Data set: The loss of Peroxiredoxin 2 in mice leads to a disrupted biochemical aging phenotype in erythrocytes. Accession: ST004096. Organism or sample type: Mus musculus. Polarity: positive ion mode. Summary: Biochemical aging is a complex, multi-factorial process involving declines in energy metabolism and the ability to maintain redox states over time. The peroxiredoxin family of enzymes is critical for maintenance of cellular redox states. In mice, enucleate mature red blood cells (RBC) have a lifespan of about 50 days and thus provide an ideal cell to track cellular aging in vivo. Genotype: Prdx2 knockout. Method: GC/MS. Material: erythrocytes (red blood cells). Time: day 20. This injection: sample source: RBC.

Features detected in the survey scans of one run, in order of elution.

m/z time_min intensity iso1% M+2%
193.1 14.30 2.6e5 - -
279.6 14.30 7.2e4 - -
325.9 14.31 8.4e4 - -
339.8 14.31 8.1e4 - -
299.2 14.32 9.9e4 - -
326.2 14.32 6.7e4 - -
131.1 14.32 6.3e4 - -
149.2 14.33 6.8e4 - -
194.2 14.33 6.6e4 - -
71.8 14.33 8.2e4 - -
340.4 14.33 7.5e4 - -
178.1 14.34 6.4e4 - -
218.8 14.34 6.6e4 - -
222.1 14.34 6.4e4 - -
205.1 14.35 1.7e5 - -
205.8 14.36 1.9e5 - -
148.1 14.36 1.4e5 - -
96.6 14.36 1.2e5 - -
313.2 14.36 6.6e4 - -
145.2 14.36 6.3e4 - -
251.0 14.37 7.7e4 - -
415.0 14.37 6.3e4 - -
341.7 14.38 1.3e5 - -
326.0 14.38 1.0e5 - -
96.0 14.39 1.8e5 - -
269.1 14.39 9.3e4 - -
298.8 14.39 8.2e4 - -
203.4 14.39 6.6e4 - -
220.9 14.40 1.5e5 - -
428.7 14.40 8.5e4 - -
357.3 14.40 6.7e4 - -
97.2 14.41 6.6e4 - -
430.1 14.41 8.8e4 - -
284.0 14.41 7.4e4 - -
129.0 14.41 6.5e4 - -
95.1 14.41 7.9e4 - -
87.1 14.41 6.4e4 - -
280.4 14.42 1.7e5 - -
77.1 14.42 8.3e4 - -
338.9 14.42 7.0e4 - -
401.1 14.43 7.1e4 - -
222.2 14.43 6.7e4 - -
146.3 14.44 1.5e5 - -
298.7 14.44 8.4e4 - -
95.3 14.44 6.6e4 - -
119.1 14.44 1.1e5 - -
415.1 14.44 9.5e4 - -
96.9 14.44 8.4e4 - -
399.1 14.44 8.1e4 - -
328.1 14.44 7.2e4 - -
78.1 14.45 7.2e4 - -
295.2 14.45 6.7e4 - -
219.4 14.45 6.5e4 - -
205.7 14.46 1.6e5 - -
280.3 14.46 1.5e5 - -
279.0 14.46 8.0e4 - -
178.1 14.46 6.4e4 - -
220.4 14.46 8.9e4 - -
268.1 14.46 7.4e4 - -
115.1 14.46 6.7e4 - -
340.2 14.47 1.4e5 - -
95.0 14.47 9.8e4 - -
357.1 14.47 6.4e4 - -
135.1 14.48 1.2e5 - -
354.7 14.48 7.9e4 - -
416.2 14.48 6.5e4 - -
220.7 14.48 6.4e4 - -
96.7 14.48 7.1e4 - -
431.1 14.48 6.6e4 - -
161.1 14.48 6.3e4 - -
283.1 14.49 2.0e5 - -
205.6 14.49 1.8e5 - -
324.6 14.49 8.1e4 - -
129.2 14.49 7.6e4 - -
95.2 14.49 1.0e5 - -
103.1 14.49 8.3e4 - -
278.6 14.49 6.6e4 - -
144.9 14.49 6.4e4 - -
134.0 14.49 6.3e4 - -
315.0 14.50 6.6e4 - -
81.2 14.50 7.2e4 - -
56.1 14.50 6.9e4 - -
299.1 14.50 6.7e4 - -
356.8 14.50 6.3e4 - -
429.5 14.51 1.4e5 - -
205.0 14.51 8.1e4 - -
190.5 14.51 1.0e5 - -
77.0 14.51 6.9e4 - -
268.0 14.51 9.1e4 - -
55.1 14.51 8.2e4 - -
71.2 14.51 6.4e4 - -
339.1 14.52 7.7e4 - -
249.1 14.52 1.2e5 - -
280.2 14.52 1.2e5 - -
205.4 14.52 1.1e5 - -
343.8 14.52 6.9e4 - -
121.3 14.52 6.7e4 - -
326.3 14.53 1.0e5 - -
241.0 14.53 6.8e4 - -
219.1 14.53 7.3e4 - -
503.3 14.53 6.8e4 45 -
415.2 14.53 8.5e4 - -
221.6 14.54 1.1e5 - -
145.4 14.54 7.5e4 - -
205.9 14.54 2.2e5 - -
355.3 14.54 1.3e5 - -
148.9 14.54 6.8e4 - -
117.1 14.54 6.4e4 - -
204.2 14.55 9.3e4 - -
205.1 14.55 1.5e5 - -
129.1 14.55 7.8e4 - -
223.4 14.55 6.6e4 - -
324.1 14.56 7.1e4 - -
253.1 14.56 6.4e4 - -
146.5 14.56 1.6e5 - -
356.3 14.56 6.3e4 - -
284.0 14.56 6.3e4 - -
135.2 14.57 1.2e5 - -
340.2 14.57 8.0e4 - -
67.1 14.57 6.6e4 - -
71.9 14.58 9.6e4 - -
222.2 14.58 6.6e4 - -
324.6 14.58 6.6e4 - -
96.9 14.58 8.0e4 - -
179.0 14.58 6.9e4 - -
223.0 14.59 7.8e4 - -
195.1 14.59 7.5e4 - -
197.2 14.60 8.5e4 - -
293.2 14.60 6.3e4 - -
299.4 14.61 6.4e4 - -
189.1 14.61 9.6e4 - -
356.2 14.61 9.4e4 - -
117.3 14.62 6.7e4 - -
70.8 14.62 6.4e4 - -
279.1 14.63 7.0e4 - -
194.2 14.63 7.1e4 - -
134.9 14.63 1.2e5 - -
324.5 14.64 7.8e4 - -
119.4 14.65 1.5e5 - -
134.1 14.65 2.5e5 - -
177.0 14.65 2.2e5 11 25
204.4 14.65 1.6e5 - -
129.0 14.65 1.2e5 - -
176.2 14.65 6.9e4 - -
354.1 14.65 6.6e4 - -
72.3 14.66 2.7e5 - -
103.0 14.66 1.2e5 - -
217.3 14.66 9.5e4 - -
221.9 14.66 8.9e4 - -
279.5 14.66 8.2e4 - -
105.2 14.66 8.0e4 - -
299.3 14.66 9.3e4 - -
117.3 14.66 6.8e4 - -
89.1 14.66 6.7e4 - -
266.2 14.67 7.8e4 - -
279.1 14.69 8.1e4 - -
430.7 14.69 7.4e4 38 -
267.1 14.70 2.6e5 - -
329.2 14.70 6.5e4 - -
401.0 14.70 8.7e4 - -
399.2 14.70 7.7e4 - -
428.7 14.71 1.0e5 - -
180.2 14.71 2.2e5 - -
371.3 14.71 1.2e5 - -
344.1 14.71 1.2e5 - -
278.4 14.71 1.0e5 - -
87.3 14.71 9.0e4 - -
279.5 14.71 8.2e4 - -
176.1 14.71 3.1e5 - -
262.3 14.71 3.0e5 - -
343.2 14.71 3.0e5 - -
86.2 14.71 2.5e5 - -
356.2 14.71 2.2e5 - -
357.2 14.71 1.8e5 - -
463.3 14.71 1.6e5 - -
60.1 14.71 1.2e5 - -
263.3 14.71 1.1e5 - -
288.4 14.71 9.5e4 - -
321.4 14.71 9.4e4 - -
249.9 14.71 7.0e4 - -
98.2 14.72 2.8e5 - -
299.2 14.72 1.7e5 - -
365.6 14.72 1.4e5 - -
371.7 14.72 1.4e5 - -
289.4 14.72 1.4e5 33 -
336.2 14.72 8.2e4 - -
236.3 14.72 7.4e4 - -
252.2 14.72 6.7e4 - -
433.1 14.72 6.6e4 - -
448.5 14.72 6.3e4 - -
302.4 14.72 3.1e5 - -
352.3 14.72 2.9e5 - -
456.6 14.72 2.3e5 - -
300.3 14.72 2.3e5 - -
313.4 14.72 2.2e5 - -
364.8 14.72 2.1e5 - -
230.3 14.72 2.0e5 - -
339.0 14.72 2.0e5 - -
140.1 14.72 1.7e5 - -
430.3 14.72 1.6e5 - -
271.1 14.72 1.6e5 - -
244.3 14.72 1.6e5 - -
315.3 14.72 1.5e5 - -
287.3 14.72 1.5e5 - -
100.2 14.72 1.5e5 - -
242.3 14.72 1.4e5 - -
345.4 14.72 1.1e5 - -
317.2 14.72 9.9e4 - -
225.3 14.72 9.5e4 - -
286.4 14.72 8.7e4 - -
349.0 14.72 8.6e4 - -
431.2 14.72 8.6e4 - -
318.2 14.72 7.9e4 - -
363.7 14.72 6.8e4 - -
451.7 14.72 6.5e4 46 -
211.2 14.73 3.1e5 - -
89.1 14.73 3.0e5 - -
342.1 14.73 3.0e5 - -
311.3 14.73 3.0e5 - -
212.2 14.73 2.9e5 - -
154.2 14.73 2.9e5 - -
314.3 14.73 2.8e5 - -
184.2 14.73 2.6e5 - -
198.3 14.73 2.6e5 - -
350.9 14.73 2.6e5 - -
253.2 14.73 2.4e5 - -
170.2 14.73 2.3e5 - -
232.2 14.73 2.3e5 - -
210.1 14.73 2.3e5 - -
339.4 14.73 2.3e5 - -
66.3 14.73 2.2e5 - -
429.1 14.73 2.1e5 - -
303.3 14.73 1.9e5 - -
455.9 14.73 1.8e5 - -
312.3 14.73 1.8e5 - -
243.2 14.73 1.7e5 - -
285.2 14.73 1.7e5 - -
239.2 14.73 1.7e5 - -
258.3 14.73 1.7e5 - -
226.4 14.73 1.6e5 - -
323.2 14.73 1.6e5 - -
269.1 14.73 1.5e5 - -
88.1 14.73 1.5e5 - -
297.3 14.73 1.4e5 - -
240.1 14.73 1.4e5 - -
442.5 14.73 1.4e5 - -
284.2 14.73 1.3e5 - -
272.2 14.73 1.3e5 - -
250.3 14.73 1.3e5 - -
364.2 14.73 1.3e5 - -
251.1 14.73 1.2e5 - -
350.0 14.73 1.1e5 - -
223.2 14.73 1.1e5 - -
346.5 14.73 1.0e5 - -
416.4 14.73 1.0e5 40 -
87.1 14.73 9.8e4 - -
251.8 14.73 9.7e4 - -
427.8 14.73 9.7e4 - -
238.3 14.73 9.5e4 - -
295.3 14.73 9.2e4 - -
440.4 14.73 9.2e4 - -
266.5 14.73 8.9e4 - -
268.1 14.73 8.8e4 - -
313.0 14.73 8.6e4 - -
225.0 14.73 7.7e4 - -
425.2 14.73 7.6e4 - -
309.6 14.73 7.5e4 - -
362.2 14.73 7.2e4 - -
298.3 14.73 7.2e4 - -
387.3 14.73 7.1e4 - -
52.4 14.73 6.9e4 - -
270.6 14.73 6.4e4 - -
366.4 14.73 2.5e5 - -
65.1 14.73 2.3e5 - -
351.5 14.73 2.2e5 - -
114.1 14.73 2.0e5 - -
89.9 14.73 1.5e5 - -
102.0 14.73 1.0e5 - -
401.4 14.73 7.1e4 - -
363.2 14.73 6.9e4 - -
503.9 14.74 6.4e4 - -
264.8 14.74 1.1e5 - -
104.8 14.74 1.5e5 - -
220.9 14.75 1.5e5 - -
108.9 14.75 1.1e5 - -
171.3 14.75 7.9e4 - -
210.3 14.75 6.8e4 - -
144.7 14.76 1.0e5 - -
111.5 14.76 7.4e4 - -
444.4 14.76 7.2e4 - -
202.8 14.76 7.2e4 - -
402.1 14.76 6.6e4 - -
368.0 14.76 1.1e5 - -
328.1 14.76 8.9e4 - -
165.1 14.76 8.1e4 - -
128.7 14.77 1.3e5 - -
284.0 14.77 9.1e4 - -
122.3 14.77 7.9e4 - -
266.1 14.77 6.5e4 - -
190.2 14.77 8.9e4 - -
204.9 14.77 1.4e5 - -
130.7 14.77 8.1e4 - -
340.2 14.78 1.2e5 - -
177.1 14.79 1.2e5 - -
312.6 14.79 7.1e4 - -
202.6 14.79 7.0e4 - -
94.1 14.80 8.8e4 - -
178.0 14.81 6.4e4 - -
489.3 14.81 8.1e4 - -
237.1 14.81 6.4e4 - -
250.2 14.81 8.9e4 - -
360.0 14.82 6.9e4 - -
265.1 14.82 2.3e5 - -
210.1 14.82 9.5e4 - -
56.2 14.82 7.6e4 - -
119.8 14.82 7.0e4 - -
148.8 14.83 7.7e4 - -
313.1 14.83 7.3e4 - -
118.6 14.84 7.8e4 - -
340.2 14.84 1.0e5 - -
279.1 14.84 9.1e4 - -
179.1 14.84 9.0e4 - -
132.5 14.84 1.2e5 - -
145.8 14.84 7.5e4 - -
248.7 14.85 7.0e4 - -
430.2 14.85 9.5e4 - -
280.3 14.86 1.5e5 - -
253.2 14.86 7.4e4 - -
344.2 14.87 8.5e4 - -
103.1 14.87 7.5e4 - -
237.1 14.88 8.0e4 - -
415.1 14.88 1.1e5 - -
195.1 14.89 7.6e4 - -
324.4 14.89 7.6e4 - -
356.5 14.89 1.0e5 - -
130.4 14.89 7.1e4 - -
89.0 14.89 6.6e4 - -
357.2 14.90 8.6e4 30 -
96.9 14.90 7.5e4 - -
239.2 14.90 6.5e4 - -
191.9 14.90 8.8e4 - -
132.4 14.90 8.0e4 - -
343.0 14.91 1.8e5 - -
431.2 14.91 7.7e4 - -
115.0 14.91 7.2e4 - -
284.1 14.91 7.3e4 - -
205.4 14.91 1.3e5 - -
268.2 14.91 8.6e4 - -
253.2 14.91 8.4e4 - -
134.1 14.91 8.4e4 - -
415.4 14.91 7.0e4 - -
204.2 14.92 9.4e4 - -
280.1 14.92 1.3e5 - -
401.1 14.92 9.6e4 - -
326.5 14.92 9.1e4 - -
203.1 14.93 8.2e4 - -
135.4 14.93 7.0e4 - -
132.1 14.94 9.6e4 - -
299.1 14.94 9.5e4 - -
325.9 14.94 1.1e5 - -
340.3 14.95 9.2e4 - -
222.2 14.96 7.3e4 - -
284.1 14.96 6.6e4 - -
149.1 14.96 1.6e5 - -
356.2 14.96 1.0e5 - -
299.1 14.96 9.4e4 - -
313.1 14.96 8.2e4 - -
293.0 14.96 6.4e4 27 -
89.1 14.97 7.6e4 - -
223.1 14.97 7.4e4 - -
210.4 14.97 7.2e4 - -
220.8 14.97 1.5e5 - -
76.9 14.97 8.4e4 - -
71.3 14.97 8.0e4 - -
280.7 14.98 3.1e5 - -
324.5 14.98 9.6e4 - -
251.2 14.98 9.3e4 - -
329.0 14.98 7.2e4 - -
344.0 14.98 6.4e4 - -
119.1 14.98 1.3e5 - -
176.7 14.98 1.1e5 - -
431.2 14.98 6.4e4 - -
87.1 14.99 6.8e4 - -
219.0 14.99 8.9e4 - -
146.0 14.99 8.0e4 - -
116.2 14.99 6.4e4 - -
96.7 14.99 6.4e4 - -
95.6 15.00 1.9e5 - -
194.1 15.00 8.1e4 - -
340.2 15.00 7.2e4 - -
250.2 15.00 6.5e4 - -
129.2 15.00 9.6e4 - -
116.9 15.00 9.0e4 - -
202.9 15.00 8.3e4 - -
163.1 15.01 9.7e4 - -
357.2 15.01 7.1e4 - -
91.2 15.01 6.8e4 - -
339.8 15.01 8.0e4 - -
130.2 15.01 6.4e4 - -
103.1 15.01 6.5e4 - -
